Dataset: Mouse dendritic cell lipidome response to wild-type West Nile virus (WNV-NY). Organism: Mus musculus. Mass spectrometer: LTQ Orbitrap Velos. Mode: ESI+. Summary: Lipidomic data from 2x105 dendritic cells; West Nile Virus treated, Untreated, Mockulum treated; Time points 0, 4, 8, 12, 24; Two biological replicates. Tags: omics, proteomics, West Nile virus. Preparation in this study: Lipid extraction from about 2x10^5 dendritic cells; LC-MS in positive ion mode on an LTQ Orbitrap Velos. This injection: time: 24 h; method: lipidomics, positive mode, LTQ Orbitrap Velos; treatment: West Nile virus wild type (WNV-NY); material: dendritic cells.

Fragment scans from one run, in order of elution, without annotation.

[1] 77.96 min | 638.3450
526.297: 42
581.360: 165
582.296: 999
583.318: 44
620.763: 48
621.372: 101

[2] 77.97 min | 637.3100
337.026: 128
393.089: 280
469.121: 57
525.184: 442
581.247: 999
637.308: 92

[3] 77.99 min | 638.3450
581.282: 145
582.290: 999
583.224: 50
621.226: 160

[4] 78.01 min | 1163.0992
861.808: 999
889.903: 626
917.957: 111
1163.103: 61

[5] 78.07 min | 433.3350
98.985: 933
147.118: 90
149.024: 999
208.956: 129
210.951: 163
245.000: 219
256.261: 75
320.913: 45
321.031: 88
325.693: 45
377.095: 145
394.012: 43
401.482: 49

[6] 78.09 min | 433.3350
127.134: 709
141.086: 768
149.062: 234
274.011: 60
275.083: 999
279.203: 47
289.037: 775
293.203: 387
307.254: 284
318.993: 65
320.987: 495
322.937: 314
344.792: 41
377.089: 384
415.456: 148
416.371: 161

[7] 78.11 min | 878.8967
353.382: 120
381.425: 135
395.472: 209
423.438: 354
451.464: 467
479.653: 568
493.655: 756
507.584: 999
521.606: 347
535.628: 285
549.778: 146
563.713: 68
565.537: 44
577.570: 144
579.579: 159
861.288: 68
861.996: 181

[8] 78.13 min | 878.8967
381.446: 502
395.435: 133
409.395: 622
437.431: 379
451.502: 673
479.505: 616
493.583: 999
507.507: 888
521.587: 431
535.589: 645
549.594: 165
563.682: 121
577.690: 82
579.565: 145
607.941: 121
843.774: 63
860.897: 106
861.770: 121

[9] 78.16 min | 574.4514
128.056: 972
224.237: 180
253.175: 134
292.276: 178
293.100: 150
368.233: 299
447.352: 565
453.280: 291
486.423: 130
488.481: 124
529.344: 195
534.173: 133
539.542: 145
540.676: 267
556.538: 965
557.513: 999
558.473: 183
566.617: 144

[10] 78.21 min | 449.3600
141.090: 755
142.153: 573
143.171: 128
150.006: 61
227.276: 48
289.054: 273
290.121: 999
291.135: 694
307.221: 107
308.153: 163
309.248: 339
389.210: 57
393.080: 151
420.312: 50
422.312: 45
431.438: 387
432.411: 50
449.359: 275

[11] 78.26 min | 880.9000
382.388: 577
410.467: 355
438.423: 443
453.534: 344
479.523: 387
494.548: 638
495.572: 712
508.551: 999
509.586: 772
521.524: 409
522.552: 552
537.593: 806
551.761: 399
565.645: 336
579.592: 922
607.702: 677
808.885: 354
863.044: 422

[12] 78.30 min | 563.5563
177.169: 84
237.062: 484
251.289: 154
255.257: 145
281.239: 271
282.191: 999
293.182: 544
299.355: 300
307.360: 195
313.316: 263
327.353: 262
489.539: 116
503.403: 224
507.406: 369
509.554: 544
527.519: 211
545.478: 547
546.637: 677

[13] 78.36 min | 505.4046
445.182: 52
478.402: 108
487.461: 461
488.388: 999
496.990: 68

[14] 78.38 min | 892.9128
395.434: 142
409.480: 43
451.509: 392
465.527: 44
479.500: 603
507.576: 999
521.614: 76
535.642: 436
563.594: 67
591.647: 48
875.922: 41

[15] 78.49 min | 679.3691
215.236: 107
371.256: 120
412.380: 119
422.500: 101
437.389: 182
501.775: 107
511.709: 90
555.900: 160
557.339: 105
567.777: 103
571.671: 91
581.806: 94
618.518: 102
623.403: 177
636.587: 91
643.631: 169
661.594: 630
662.628: 999

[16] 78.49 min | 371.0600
116.969: 129
195.038: 999
268.952: 76
310.999: 104
329.010: 135
371.057: 73

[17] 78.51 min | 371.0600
129.034: 109
147.022: 109
195.013: 232
241.226: 95
259.214: 302
268.942: 41
294.994: 103
311.015: 69
328.976: 999
353.137: 204
355.120: 189

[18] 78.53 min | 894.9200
422.344: 546
425.508: 299
480.536: 349
537.663: 300
546.164: 422
566.342: 318
579.685: 365
606.322: 301
621.722: 565
635.847: 392
783.053: 770
806.648: 545
824.926: 535
859.045: 802
862.027: 254
867.476: 388
876.771: 648
877.755: 999

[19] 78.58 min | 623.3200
117.011: 284
165.032: 54
215.085: 38
271.208: 52
272.211: 53
279.118: 41
280.122: 34
331.086: 37
353.191: 60
361.098: 119
387.153: 62
417.162: 249
433.157: 123
434.161: 237
435.163: 94
510.193: 44
511.195: 78
623.322: 999

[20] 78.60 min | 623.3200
335.219: 41
336.251: 58
361.118: 159
417.166: 999
434.143: 66
435.184: 50
510.214: 96
511.243: 241
566.124: 127
567.296: 578
605.400: 49

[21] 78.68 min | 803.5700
203.107: 94
204.159: 86
219.105: 999
220.120: 714
221.121: 293
341.340: 71
450.293: 68
537.541: 68
607.806: 68
645.448: 85
709.265: 132
710.312: 92
730.468: 243
743.653: 91
767.743: 79
769.051: 73
785.635: 411
786.592: 615

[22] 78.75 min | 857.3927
194.943: 205
449.244: 118
475.845: 142
506.071: 96
527.560: 101
589.644: 114
647.531: 98
670.562: 89
679.626: 96
713.175: 81
745.300: 235
758.828: 84
812.792: 182
821.821: 225
839.288: 442
840.031: 999
841.010: 454
848.386: 179

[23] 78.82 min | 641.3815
179.196: 90
189.198: 106
194.981: 999
267.329: 91
385.386: 100
447.376: 98
450.370: 77
517.448: 114
565.721: 107
581.489: 101
583.782: 131
585.308: 195
600.046: 79
607.618: 107
613.865: 139
623.211: 463
624.192: 497
625.018: 125

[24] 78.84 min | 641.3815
194.992: 999
249.302: 72
351.379: 76
399.263: 95
417.460: 89
449.547: 112
500.934: 145
501.706: 75
516.715: 87
569.304: 79
571.767: 125
583.398: 125
585.346: 229
595.665: 73
600.280: 84
607.706: 80
623.094: 284
624.500: 502

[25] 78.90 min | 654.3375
594.596: 47
636.662: 165
637.407: 999

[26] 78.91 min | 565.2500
95.086: 46
195.033: 47
215.144: 80
223.053: 96
271.207: 153
279.116: 166
281.297: 381
282.281: 991
299.308: 934
309.329: 394
310.313: 999
327.339: 921
335.180: 100
453.131: 97
509.190: 310
547.554: 40
565.252: 228

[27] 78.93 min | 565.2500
271.226: 103
279.105: 65
281.230: 915
282.189: 267
299.254: 261
309.324: 970
310.225: 183
327.341: 416
335.180: 206
371.152: 65
453.131: 49
509.175: 999
547.590: 297
548.428: 83

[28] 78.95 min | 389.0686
149.095: 60
199.224: 95
215.070: 78
278.869: 66
283.027: 120
288.204: 66
318.175: 102
325.300: 51
329.165: 103
332.212: 46
333.316: 60
345.346: 46
353.286: 97
356.373: 80
371.075: 999
371.687: 138
372.326: 358
373.890: 54

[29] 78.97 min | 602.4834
142.120: 327
156.116: 306
320.014: 210
339.921: 168
346.208: 224
407.383: 160
434.277: 117
462.216: 417
463.293: 134
476.096: 279
520.477: 169
525.332: 183
544.620: 184
566.555: 184
569.369: 133
572.249: 130
584.418: 679
585.377: 999

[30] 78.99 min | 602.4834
142.037: 512
156.165: 326
378.457: 232
384.252: 203
414.461: 236
447.416: 288
474.524: 204
503.237: 224
513.494: 213
525.467: 228
531.515: 231
555.359: 424
559.330: 298
566.438: 347
567.603: 274
571.351: 225
584.595: 999
585.538: 883

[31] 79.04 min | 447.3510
85.096: 226
99.098: 171
141.112: 708
149.075: 67
289.116: 999
307.227: 302

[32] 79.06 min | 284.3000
158.160: 151
247.199: 60
248.304: 221
249.223: 502
256.238: 73
266.239: 495
267.238: 999

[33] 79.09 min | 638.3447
147.118: 78
148.121: 50
239.048: 50
337.026: 333
338.029: 157
393.090: 363
394.093: 297
469.121: 56
470.125: 87
525.184: 171
526.188: 551
581.246: 123
582.251: 999

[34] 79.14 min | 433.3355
98.985: 999
149.024: 450
208.954: 170
210.951: 179
245.000: 128
321.027: 53
377.095: 90

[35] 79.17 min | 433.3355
127.119: 598
141.105: 612
149.013: 154
210.919: 70
275.054: 999
288.325: 71
289.180: 773
293.229: 162
307.184: 212
318.863: 75
320.972: 818
321.939: 166
323.010: 532
323.991: 73
345.199: 59
377.100: 256
415.405: 239
416.311: 163

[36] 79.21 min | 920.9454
309.284: 895
343.149: 460
423.496: 254
475.975: 448
535.574: 563
549.535: 466
621.762: 380
651.837: 206
663.724: 239
727.360: 372
737.526: 410
777.797: 316
794.783: 429
822.788: 504
828.260: 255
848.424: 221
903.209: 666
904.014: 999

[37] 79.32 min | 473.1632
91.886: 47
91.888: 47
103.998: 48
108.968: 51
116.969: 227
195.037: 999
237.085: 287
313.114: 57
422.659: 65
424.370: 67

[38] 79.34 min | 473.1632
194.934: 106
237.008: 999
455.333: 63

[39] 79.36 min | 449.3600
99.138: 140
100.132: 80
141.160: 502
142.188: 525
280.281: 62
289.176: 351
290.172: 999
291.197: 706
307.222: 78
308.296: 248
309.198: 241
389.277: 84
393.054: 88
399.444: 45
408.327: 48
431.402: 362
432.287: 52
433.224: 45

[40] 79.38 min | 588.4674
142.092: 549
344.364: 171
370.324: 270
415.289: 131
416.356: 167
418.371: 169
441.447: 162
447.722: 244
461.471: 427
503.149: 176
510.600: 170
527.453: 165
528.783: 198
530.311: 184
545.480: 200
553.491: 652
570.680: 999
571.647: 754

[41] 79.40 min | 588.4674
128.160: 94
142.070: 290
253.303: 80
277.196: 69
335.308: 72
371.783: 85
439.296: 73
461.491: 116
468.685: 82
471.138: 97
485.434: 117
510.732: 94
516.475: 72
529.198: 106
553.511: 121
556.435: 107
570.580: 999
571.620: 571

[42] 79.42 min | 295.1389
139.161: 47
149.179: 48
151.147: 54
153.123: 59
183.006: 71
207.140: 84
221.198: 93
235.064: 97
237.129: 170
238.087: 61
249.125: 105
252.929: 184
259.317: 68
263.283: 132
267.009: 65
277.201: 999
278.191: 164
279.070: 68

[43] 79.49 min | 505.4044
209.147: 65
282.994: 48
308.180: 41
311.221: 71
393.365: 42
417.258: 72
445.311: 124
471.491: 64
478.284: 134
487.440: 568
488.290: 999
489.219: 108
496.825: 97

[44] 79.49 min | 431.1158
98.985: 999
193.066: 43
208.955: 192
210.951: 136
316.928: 266
361.031: 141
375.172: 62
413.077: 105

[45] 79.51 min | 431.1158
195.024: 41
237.054: 597
311.264: 120
318.997: 367
320.954: 999
330.291: 56
342.228: 61
343.148: 305
373.330: 71
374.275: 40
375.299: 534
404.347: 41
412.224: 47
413.307: 568
414.348: 75

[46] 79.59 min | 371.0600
116.969: 125
195.038: 999
268.952: 79
310.999: 107
329.010: 139
353.047: 50
371.057: 79

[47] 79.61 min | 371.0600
129.075: 76
147.053: 62
194.998: 197
241.090: 71
259.105: 215
294.967: 85
311.046: 102
328.984: 999
353.061: 189
355.125: 237

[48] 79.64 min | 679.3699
197.227: 90
219.191: 73
223.139: 62
298.363: 101
332.300: 66
351.223: 64
373.350: 117
381.292: 148
415.367: 103
435.409: 120
528.711: 127
553.716: 115
623.561: 210
633.620: 79
637.796: 79
660.874: 130
661.648: 999
662.550: 597

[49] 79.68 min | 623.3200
117.011: 936
147.021: 118
147.118: 304
159.021: 117
165.032: 136
211.053: 121
223.053: 190
224.058: 134
245.000: 206
271.208: 151
272.211: 163
353.190: 124
361.099: 179
417.161: 157
433.157: 376
434.160: 669
435.161: 415
623.321: 999

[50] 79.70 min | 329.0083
98.985: 999
116.969: 160
174.994: 146
176.990: 84
184.857: 58
195.037: 869
268.266: 169
268.952: 148
310.998: 67

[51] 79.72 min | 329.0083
175.007: 72
251.058: 382
252.943: 999
268.291: 157
269.130: 54
283.351: 55
310.991: 540

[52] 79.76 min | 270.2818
158.130: 999
159.196: 43
210.081: 59
225.242: 45
234.259: 102
252.280: 196
253.223: 204

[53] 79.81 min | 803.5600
203.086: 224
217.011: 58
219.072: 999
220.140: 937
221.233: 149
272.019: 57
417.364: 81
618.664: 59
627.775: 68
673.344: 78
691.859: 68
709.222: 336
710.265: 126
730.490: 150
744.020: 141
768.761: 71
785.544: 436
786.581: 430

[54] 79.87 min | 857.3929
197.246: 197
288.071: 182
313.263: 219
499.528: 221
573.685: 271
574.447: 179
670.228: 175
714.549: 179
732.016: 260
743.872: 296
775.918: 205
779.839: 300
796.577: 250
799.546: 186
825.666: 243
839.036: 999
839.818: 727
840.632: 257

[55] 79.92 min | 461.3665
83.086: 126
113.148: 59
141.100: 672
148.937: 92
155.152: 609
289.176: 999
301.798: 52
303.100: 816
307.195: 378
321.190: 269
425.194: 49
443.355: 137
444.242: 47

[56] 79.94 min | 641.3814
194.992: 999
255.232: 80
267.328: 150
321.334: 138
340.056: 138
435.844: 67
497.388: 68
515.604: 70
565.473: 103
581.470: 79
583.497: 94
584.512: 66
598.404: 153
599.808: 69
603.563: 84
607.674: 71
623.530: 457
624.529: 338

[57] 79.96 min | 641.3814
189.166: 112
195.003: 999
345.346: 115
357.426: 114
469.451: 106
496.502: 172
545.475: 258
581.521: 181
582.638: 314
584.435: 103
585.633: 209
586.267: 154
606.427: 122
607.647: 106
610.026: 103
620.756: 172
623.696: 574
624.376: 453

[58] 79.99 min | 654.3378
598.294: 45
637.275: 999

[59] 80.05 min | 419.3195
127.103: 593
137.151: 46
141.179: 63
149.120: 161
167.095: 48
252.153: 58
261.170: 235
267.274: 65
275.082: 999
289.239: 167
293.225: 286
307.247: 43
313.346: 47
357.322: 71
361.313: 100
363.137: 135
398.680: 47
401.407: 491

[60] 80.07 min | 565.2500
271.101: 75
279.204: 78
281.291: 703
282.229: 219
310.305: 75
327.400: 227
335.261: 175
371.119: 82
453.106: 96
509.255: 999
510.272: 43
547.028: 86
547.702: 497
548.523: 54

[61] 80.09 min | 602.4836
142.081: 127
156.139: 295
292.077: 112
408.245: 162
461.452: 188
477.041: 130
486.336: 111
525.462: 135
541.193: 115
542.533: 190
544.327: 119
545.481: 107
558.677: 113
561.336: 227
567.517: 386
584.503: 999
585.517: 780
593.357: 226

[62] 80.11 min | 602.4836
111.136: 103
156.194: 271
195.075: 125
328.209: 113
343.179: 101
346.254: 297
379.278: 97
396.337: 102
469.348: 133
526.632: 123
542.580: 318
548.663: 113
555.511: 116
564.498: 148
567.469: 301
573.816: 148
584.692: 999
585.494: 706

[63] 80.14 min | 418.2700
147.086: 83
165.962: 127
182.206: 108
191.228: 95
209.191: 71
251.170: 218
290.294: 123
306.375: 82
348.323: 70
361.119: 238
362.087: 999
365.302: 73
372.389: 120
376.287: 107
388.361: 74
399.466: 127
400.431: 170
401.333: 580

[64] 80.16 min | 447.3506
85.092: 263
99.099: 217
141.086: 719
148.991: 77
288.347: 88
289.173: 999
307.222: 308

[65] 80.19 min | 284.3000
158.127: 89
200.220: 40
247.204: 52
248.192: 241
249.313: 431
266.219: 376
267.271: 999

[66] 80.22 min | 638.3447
147.118: 98
239.047: 54
337.026: 315
338.030: 156
393.089: 351
394.093: 292
469.120: 62
470.124: 97
525.184: 195
526.187: 603
581.245: 153
582.250: 999

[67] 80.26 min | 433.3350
85.080: 566
99.126: 192
127.168: 524
141.112: 748
148.954: 310
167.014: 68
187.119: 49
275.153: 980
289.234: 999
293.272: 202
307.226: 174
319.374: 64
320.982: 788
321.989: 67
322.900: 585
335.380: 76
377.097: 310
416.347: 214

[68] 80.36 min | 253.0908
59.092: 64
151.003: 81
165.186: 41
169.154: 84
175.165: 69
177.221: 143
181.069: 42
193.073: 999
195.081: 410
197.133: 213
207.192: 43
209.204: 55
210.181: 46
211.081: 743
217.183: 82
221.242: 51
225.204: 55
235.160: 785

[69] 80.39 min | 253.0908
59.091: 112
99.107: 47
137.167: 72
151.067: 152
175.061: 71
177.153: 161
193.054: 961
193.798: 108
195.036: 200
197.233: 129
209.267: 43
211.005: 999
217.141: 257
221.090: 74
235.128: 705
236.083: 102

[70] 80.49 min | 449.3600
85.102: 364
141.137: 739
143.186: 141
205.109: 50
289.267: 512
290.167: 801
291.184: 999
308.293: 372
309.192: 409
361.319: 72
389.300: 76
390.240: 51
393.221: 194
403.366: 110
413.187: 83
431.440: 137

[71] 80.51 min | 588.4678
142.093: 999
195.197: 205
240.268: 320
277.126: 214
281.180: 193
321.344: 230
327.221: 204
389.031: 268
414.973: 276
424.182: 250
469.458: 199
528.271: 528
530.545: 309
543.208: 237
545.487: 361
552.948: 268
570.888: 852
571.617: 260

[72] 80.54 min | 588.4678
128.093: 134
142.046: 999
237.142: 125
274.274: 154
353.256: 196
394.207: 142
395.880: 170
400.449: 111
415.405: 157
447.500: 313
473.389: 322
484.812: 142
529.913: 260
533.109: 113
560.409: 291
570.318: 613
571.338: 705
580.156: 203

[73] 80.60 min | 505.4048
123.122: 52
129.035: 62
223.195: 58
347.042: 63
355.314: 48
375.331: 60
405.085: 61
417.458: 72
445.449: 124
446.334: 79
447.350: 91
462.128: 62
469.522: 73
477.422: 46
478.311: 260
487.429: 657
488.355: 999
489.067: 91

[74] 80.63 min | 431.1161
98.985: 999
208.955: 210
210.952: 115
316.927: 158
361.032: 69
413.080: 51
